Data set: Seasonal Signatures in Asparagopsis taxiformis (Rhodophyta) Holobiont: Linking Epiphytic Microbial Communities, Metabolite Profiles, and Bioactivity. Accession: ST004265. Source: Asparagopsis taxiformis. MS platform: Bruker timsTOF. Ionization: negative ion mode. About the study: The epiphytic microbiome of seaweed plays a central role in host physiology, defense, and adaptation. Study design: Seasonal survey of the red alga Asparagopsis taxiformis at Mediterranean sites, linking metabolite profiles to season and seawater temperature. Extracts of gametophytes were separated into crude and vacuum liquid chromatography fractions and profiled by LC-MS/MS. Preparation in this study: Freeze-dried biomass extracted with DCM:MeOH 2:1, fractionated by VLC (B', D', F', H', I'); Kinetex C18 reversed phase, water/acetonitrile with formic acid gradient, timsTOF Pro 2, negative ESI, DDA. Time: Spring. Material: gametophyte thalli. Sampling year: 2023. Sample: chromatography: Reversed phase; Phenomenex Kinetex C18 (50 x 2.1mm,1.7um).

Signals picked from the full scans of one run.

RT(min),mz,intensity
5.08,574.6867,2.3e3
5.08,368.7465,2.0e3
5.08,560.6023,1.9e3
5.10,566.5964,1.9e3
5.10,255.2340,1.2e3
5.12,550.7685,2.2e3
5.16,221.0676,1.9e3
5.16,118.9118,1.8e3
5.16,380.8816,1.5e3
5.16,292.8460,1.3e3
5.16,421.8536,1.3e3
5.18,348.7372,2.5e3
5.18,335.0527,2.5e3
5.18,379.0420,2.4e3
5.18,450.7689,1.6e3
5.18,142.9176,1.6e3
5.18,286.7370,1.4e3
5.20,346.7392,2.9e3
5.20,178.8446,2.1e3
5.20,434.6923,1.8e3
5.23,611.5828,3.8e3
5.23,549.7603,2.7e3
5.23,329.2341,2.7e3
5.23,609.5839,2.6e3
5.23,613.5805,2.6e3
5.23,284.7346,1.4e3
5.23,552.7663,1.3e3
5.25,230.8315,3.8e3
5.25,512.6842,3.6e3
5.25,676.6658,3.0e3
5.25,393.1136,2.7e3
5.25,496.6725,2.4e3
5.25,308.7602,2.0e3
5.25,140.9195,1.4e3
5.25,241.0757,1.3e3
5.27,444.7763,3.2e3
5.27,448.7712,2.7e3
5.27,498.6699,2.5e3
5.27,180.8424,2.0e3
5.27,588.7002,1.7e3
5.27,261.0603,1.7e3
5.29,446.7738,3.7e3
5.29,394.7257,3.6e3
5.29,672.5253,3.3e3
5.29,430.7599,2.3e3
5.29,432.6946,2.2e3
5.29,586.7024,1.8e3
5.29,436.6888,1.1e3
5.32,378.7298,3.5e3
5.32,666.5314,3.3e3
5.32,458.6582,3.0e3
5.32,462.7695,2.0e3
5.32,432.7578,1.9e3
5.32,324.7557,1.7e3
5.32,380.8446,1.7e3
5.32,430.6972,1.7e3
5.34,144.9651,1.6e3
5.36,390.6842,2.0e3
5.36,508.6897,1.9e3
5.36,292.8466,1.4e3
5.38,226.8353,3.9e3
5.38,510.6873,2.0e3
5.38,452.8310,2.0e3
5.38,388.6861,1.5e3
5.40,638.6006,4.9e3
5.40,636.6022,4.6e3
5.40,640.5976,2.7e3
5.40,478.7490,2.6e3
5.40,634.6044,2.4e3
5.40,476.7651,2.1e3
5.40,310.7582,1.8e3
5.40,476.7509,1.7e3
5.40,378.8292,1.3e3
5.42,440.1825,3.2e3
5.42,448.6457,3.1e3
5.42,450.6440,2.5e3
5.42,446.6484,2.5e3
5.42,498.1266,2.0e3
5.42,240.7525,1.2e3
5.44,568.6810,2.5e3
5.44,616.6803,1.8e3
5.44,618.6775,1.6e3
5.47,478.6784,5.3e3
5.47,486.6702,4.5e3
5.47,268.8282,4.2e3
5.47,266.8302,2.4e3
5.47,352.8499,1.8e3
5.50,640.5120,5.3e3
5.50,644.5072,5.2e3
5.50,596.6887,4.7e3
5.50,600.6835,4.3e3
5.50,315.1587,4.1e3
5.50,446.7559,2.8e3
5.50,448.7535,2.3e3
5.50,456.6752,2.3e3
5.50,638.5134,2.3e3
5.50,408.7137,2.2e3
5.50,612.7032,1.6e3
5.50,560.5866,1.4e3
5.52,410.6702,4.6e3
5.52,414.6675,4.3e3
5.52,202.0512,3.0e3
5.52,329.2344,2.0e3
5.52,548.6713,2.0e3
5.52,384.8218,1.8e3
5.52,621.0233,1.8e3
5.52,457.8201,1.6e3
5.52,480.7181,1.4e3
5.52,682.6117,1.4e3
5.54,426.8507,4.1e3
5.54,520.6732,3.6e3
5.54,478.7199,2.6e3
5.54,309.1718,2.3e3
5.54,428.8479,1.9e3
5.57,562.6002,2.9e3
5.57,564.6839,2.8e3
5.57,566.6799,2.4e3
5.57,504.6823,2.4e3
5.57,546.6729,2.2e3
5.57,506.6835,2.1e3
5.57,508.6822,1.8e3
5.57,355.8887,1.6e3
5.57,353.8916,1.6e3
5.57,658.6248,1.4e3
5.57,100.9859,1.2e3
5.58,564.5982,3.5e3
5.58,476.7218,2.4e3
5.58,560.6013,1.7e3
5.58,566.5965,1.5e3
5.58,347.1257,1.4e3
5.60,558.6904,5.2e3
5.60,282.8443,3.8e3
5.60,524.6691,3.3e3
5.60,622.5399,3.2e3
5.60,620.5431,2.6e3
5.60,439.8275,2.5e3
5.60,284.8422,2.2e3
5.60,280.8462,2.1e3
5.60,360.7550,2.0e3
5.60,502.6472,1.9e3
5.60,404.7458,1.7e3
5.60,398.7513,1.7e3
5.60,574.6854,1.6e3
5.62,562.6860,4.9e3
5.62,400.7499,4.5e3
5.62,522.6701,4.4e3
5.62,402.7475,3.6e3
5.62,472.8383,2.8e3
5.62,474.8373,2.6e3
5.62,624.5389,2.4e3
5.62,438.6846,2.0e3
5.64,240.8333,3.6e3
5.64,422.6748,2.0e3
5.64,556.6909,1.6e3
5.64,614.6989,1.5e3
5.64,240.7523,1.4e3
5.67,498.7274,3.9e3
5.67,698.5006,3.4e3
5.67,696.5023,2.9e3
5.67,544.6428,2.7e3
5.67,242.8312,2.7e3
5.67,546.6384,2.6e3
5.67,700.4985,2.3e3
5.67,492.7349,1.9e3
5.69,496.6316,4.8e3
5.69,494.6331,3.7e3
5.69,502.6017,3.2e3
5.69,590.7352,2.2e3
5.71,586.6689,4.8e3
5.71,195.1394,4.5e3
5.71,469.6902,4.2e3
5.71,588.6659,4.1e3
5.71,239.1290,4.1e3
5.71,588.6028,3.5e3
5.71,387.7658,3.3e3
5.71,389.7631,2.9e3
5.71,467.6916,2.9e3
5.71,471.6881,2.8e3
5.71,549.6167,2.8e3
5.71,551.6151,2.5e3
5.71,444.6413,2.4e3
5.71,610.7205,2.4e3
5.71,634.6814,1.4e3
5.75,460.7534,5.3e3
5.75,458.7555,5.2e3
5.75,586.6054,3.4e3
5.75,456.7576,2.2e3
5.75,716.5241,2.1e3
5.75,420.8388,2.1e3
5.75,632.6861,1.6e3
5.75,412.6849,1.5e3
5.75,394.8489,1.3e3
5.77,510.6703,5.4e3
5.77,512.6681,4.5e3
5.77,508.6713,4.4e3
5.77,636.5869,4.4e3
5.77,467.8229,3.8e3
5.77,463.8277,3.4e3
5.77,718.5245,3.0e3
5.77,528.7789,2.9e3
5.77,534.7740,2.8e3
5.77,456.6594,2.7e3
5.77,430.7430,2.6e3
5.77,556.8306,2.5e3
5.77,428.7453,2.5e3
5.77,594.6082,2.4e3
5.77,450.8494,2.3e3
5.77,550.8368,2.0e3
5.77,720.5222,2.0e3
5.79,390.7475,4.6e3
5.79,388.7501,4.6e3
5.79,626.5831,2.9e3
5.79,634.5904,1.7e3
5.79,318.7621,1.6e3
5.79,558.6568,1.5e3
5.81,612.5975,4.3e3
5.81,628.6963,4.0e3
5.81,472.6545,3.3e3
5.81,626.6990,3.0e3
5.81,630.6926,2.7e3
5.81,444.8298,2.4e3
5.81,450.8243,2.3e3
5.81,628.5817,1.9e3
5.83,225.1140,3.3e3
5.83,638.7227,2.6e3
5.83,570.7306,2.5e3
5.83,562.7354,2.5e3
5.83,380.7153,1.3e3
5.85,548.5896,4.6e3
5.85,594.5795,3.3e3
5.85,592.5828,3.2e3
5.85,207.1035,2.2e3
5.85,576.6813,2.0e3
5.85,586.5708,2.0e3
5.85,596.5863,1.9e3
5.85,578.6809,1.6e3
5.85,183.1030,1.5e3
5.87,486.6879,5.3e3
5.87,628.6153,5.1e3
5.87,566.5785,4.3e3
5.87,570.5745,4.3e3
5.87,322.8394,3.9e3
5.87,244.8286,2.7e3
5.87,486.6527,2.7e3
5.87,400.7673,2.4e3
5.87,324.8370,2.3e3
5.87,578.6306,2.3e3
5.87,634.6052,2.3e3
5.87,320.8414,2.2e3
5.87,406.7617,2.2e3
5.87,626.6510,2.1e3
5.87,504.6973,1.8e3
5.87,600.5873,1.6e3
5.87,626.6164,1.5e3
5.89,488.6504,2.2e3
5.89,512.6503,2.1e3
5.89,365.2338,1.9e3
5.89,598.5878,1.8e3
5.89,480.6932,1.6e3
5.89,614.7013,1.2e3
5.91,122.9678,5.3e3
5.91,514.6471,4.8e3
5.91,516.6449,4.5e3
5.91,340.8499,3.3e3
5.91,502.7812,3.1e3
5.91,504.7794,2.9e3
5.91,578.5960,2.8e3
5.91,580.5947,2.7e3
5.91,498.7507,2.6e3
5.91,668.5284,2.4e3
5.91,556.6758,2.0e3
5.91,506.7783,1.8e3
5.91,576.5976,1.7e3
5.91,666.5311,1.5e3
5.91,138.9409,1.3e3
5.91,246.8265,1.2e3
5.93,602.4974,4.7e3
5.93,598.5009,4.7e3
5.93,500.7498,2.7e3
5.93,504.6797,2.2e3
5.93,518.6440,1.6e3
5.93,408.7413,1.6e3
5.93,328.8807,1.6e3
5.93,565.9154,1.5e3
5.93,288.7373,1.0e3
5.95,652.5979,5.4e3
5.95,496.8126,4.5e3
5.95,582.7264,2.9e3
5.95,276.9372,2.5e3
5.95,584.7256,2.1e3
5.95,548.6822,1.7e3
5.96,230.8117,5.4e3
5.96,492.8167,4.9e3
5.96,646.6030,4.8e3
5.96,552.6807,4.5e3
5.96,524.6840,3.8e3
5.96,554.6779,3.6e3
5.96,550.6818,3.5e3
5.96,694.5896,2.8e3
5.96,472.7539,2.6e3
5.96,698.5866,2.5e3
5.96,470.7555,2.5e3
5.96,570.6753,2.3e3
5.96,572.6745,2.1e3
5.96,644.6001,1.7e3
5.96,474.7508,1.3e3
5.96,394.8478,1.3e3
5.98,360.7550,4.3e3
5.98,696.5871,3.1e3
5.98,522.6854,2.9e3
5.98,636.5999,1.8e3
6.00,362.7528,4.3e3
6.00,549.8835,2.3e3
6.00,364.7509,1.8e3
6.00,358.7573,1.5e3
6.00,654.6272,1.3e3
6.02,450.8419,4.2e3
6.02,640.5971,2.6e3
6.02,375.1570,2.2e3
6.02,446.8454,1.4e3
6.02,670.6249,1.3e3
6.03,448.8439,4.6e3
6.03,291.1608,2.7e3
6.03,569.6906,2.3e3
6.03,642.5948,1.8e3
6.03,712.5309,1.7e3
6.03,414.7640,1.6e3
6.03,718.5222,1.2e3
6.05,804.5259,3.5e3
6.05,802.5291,3.3e3
6.05,400.8691,2.5e3
6.05,658.6585,2.3e3
6.05,714.5275,2.1e3
6.05,452.8403,2.1e3
6.05,660.6568,2.0e3
6.05,620.5900,1.8e3
6.05,800.5294,1.6e3
6.05,416.7632,1.3e3
6.05,668.6306,1.2e3
6.05,672.6222,1.2e3
6.07,239.1297,5.1e3
6.07,510.6696,4.0e3
6.07,638.5991,2.9e3
6.07,103.0039,2.8e3
6.07,512.6684,2.4e3
6.09,756.5405,4.8e3
6.09,754.5428,4.2e3
6.09,758.5388,3.8e3
6.09,652.4814,3.1e3
6.09,420.6603,2.3e3
6.09,140.9785,2.0e3
6.09,486.6516,2.0e3
6.09,752.5438,1.8e3
6.09,124.9245,1.3e3
6.11,640.5143,2.3e3
6.11,638.5155,2.2e3
6.11,636.5171,2.1e3
6.11,680.5128,1.5e3
6.11,596.6734,1.4e3
6.13,684.5153,3.5e3
6.13,547.7332,3.3e3
6.13,522.6699,3.2e3
6.13,541.7391,3.0e3
6.13,624.6562,2.8e3
6.13,686.5080,2.5e3
6.13,524.6679,2.2e3
6.16,568.5077,3.8e3
6.16,410.6707,3.5e3
6.16,414.6670,3.0e3
6.16,622.6587,2.8e3
6.16,576.4993,2.8e3
6.16,498.8279,2.6e3
6.16,682.5148,2.5e3
6.16,494.8322,2.5e3
6.16,596.5843,2.4e3
6.16,367.2503,1.8e3
6.16,620.6614,1.7e3
6.16,416.6653,1.7e3
6.18,277.1815,5.0e3
6.18,640.5290,5.0e3
6.18,496.8298,4.9e3
6.18,594.5879,2.9e3
6.18,700.5019,2.6e3
6.18,688.5109,2.5e3
6.18,282.9574,2.3e3
6.18,240.7523,2.3e3
6.18,280.9592,1.8e3
6.18,614.7149,1.6e3
6.18,612.7175,1.3e3
6.20,592.5953,4.9e3
6.20,670.5237,3.6e3
6.20,642.5276,3.1e3
6.20,768.4421,1.4e3
6.22,474.6874,5.3e3
6.22,536.7058,5.1e3
6.22,590.5969,4.9e3
6.22,532.7108,4.7e3
6.22,298.8216,4.6e3
6.22,520.6928,4.5e3
6.22,476.6860,4.0e3
